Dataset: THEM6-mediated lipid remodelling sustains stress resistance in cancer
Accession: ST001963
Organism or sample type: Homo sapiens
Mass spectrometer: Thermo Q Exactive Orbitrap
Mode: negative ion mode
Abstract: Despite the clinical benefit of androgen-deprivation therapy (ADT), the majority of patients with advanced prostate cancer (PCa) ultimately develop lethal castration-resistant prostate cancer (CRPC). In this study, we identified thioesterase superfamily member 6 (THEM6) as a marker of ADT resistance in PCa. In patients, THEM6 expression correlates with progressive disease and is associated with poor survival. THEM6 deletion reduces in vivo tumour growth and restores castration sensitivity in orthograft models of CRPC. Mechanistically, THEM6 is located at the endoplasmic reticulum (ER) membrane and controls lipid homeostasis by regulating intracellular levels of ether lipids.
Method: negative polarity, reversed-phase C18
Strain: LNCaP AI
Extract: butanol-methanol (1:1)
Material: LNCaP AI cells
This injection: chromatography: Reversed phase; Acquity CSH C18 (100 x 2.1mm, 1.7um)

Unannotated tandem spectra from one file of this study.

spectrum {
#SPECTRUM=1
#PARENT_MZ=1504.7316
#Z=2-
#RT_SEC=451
216.928(63)
234.088(22)
237.643(20)
264.932(24)
318.882(24)
689.554(44)
799.541(53)
800.535(100)
801.539(45)
1010.509(35)
1074.903(32)
1512.699(34)
1523.228(42)
1665.043(34)
1828.829(44)
1958.264(39)
2471.565(40)
2492.215(41)
}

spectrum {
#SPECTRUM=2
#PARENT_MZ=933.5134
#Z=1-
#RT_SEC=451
75.020(13)
96.960(23)
104.984(12)
122.832(14)
152.995(19)
241.012(25)
255.232(54)
281.248(57)
584.280(16)
835.535(100)
836.033(17)
861.973(17)
}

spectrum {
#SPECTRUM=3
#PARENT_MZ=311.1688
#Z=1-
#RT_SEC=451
52.048(1)
149.097(2)
183.013(2)
201.974(1)
216.074(2)
311.169(100)
}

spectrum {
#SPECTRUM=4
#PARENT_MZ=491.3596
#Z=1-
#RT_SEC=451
85.977(13)
90.923(16)
115.975(13)
121.098(15)
127.116(14)
149.855(17)
216.107(14)
255.191(14)
274.066(15)
274.908(14)
310.706(18)
473.190(100)
}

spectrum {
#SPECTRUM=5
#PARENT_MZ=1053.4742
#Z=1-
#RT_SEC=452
238.113(8)
272.887(6)
281.248(9)
335.305(7)
340.027(6)
835.536(100)
882.814(7)
882.988(7)
1017.963(8)
}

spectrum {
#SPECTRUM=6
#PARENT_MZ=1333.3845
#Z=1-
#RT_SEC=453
160.842(14)
216.928(17)
300.866(58)
318.878(100)
336.888(72)
442.258(14)
686.285(14)
}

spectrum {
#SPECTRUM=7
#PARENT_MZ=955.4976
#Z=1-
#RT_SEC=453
78.958(6)
96.970(7)
150.195(5)
152.996(9)
241.012(32)
253.217(11)
255.234(26)
281.248(10)
283.266(12)
309.724(6)
553.283(7)
835.542(100)
939.915(8)
}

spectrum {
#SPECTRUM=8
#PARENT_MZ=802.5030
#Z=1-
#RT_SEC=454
78.959(25)
96.970(100)
164.180(2)
281.247(9)
282.253(4)
283.257(4)
307.265(3)
308.268(10)
309.271(4)
621.217(3)
}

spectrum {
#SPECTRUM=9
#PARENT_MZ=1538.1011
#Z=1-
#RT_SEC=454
105.999(11)
222.092(12)
227.007(10)
241.012(15)
255.234(13)
272.448(11)
274.278(12)
283.265(10)
835.537(100)
1169.809(12)
1409.569(13)
}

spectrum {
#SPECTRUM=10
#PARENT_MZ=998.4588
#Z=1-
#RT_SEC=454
75.065(3)
78.959(20)
96.970(100)
176.936(32)
180.193(3)
194.947(27)
203.058(3)
545.904(3)
802.506(12)
}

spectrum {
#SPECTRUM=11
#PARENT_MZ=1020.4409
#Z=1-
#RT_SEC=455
78.959(30)
96.970(71)
97.007(6)
168.112(7)
198.918(75)
216.929(100)
899.769(8)
1002.632(8)
}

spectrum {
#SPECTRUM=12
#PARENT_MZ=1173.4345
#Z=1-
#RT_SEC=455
106.919(10)
114.070(10)
204.140(10)
253.216(17)
274.166(10)
283.265(13)
446.401(13)
497.103(11)
734.547(12)
835.542(100)
857.543(14)
985.425(14)
1171.892(12)
}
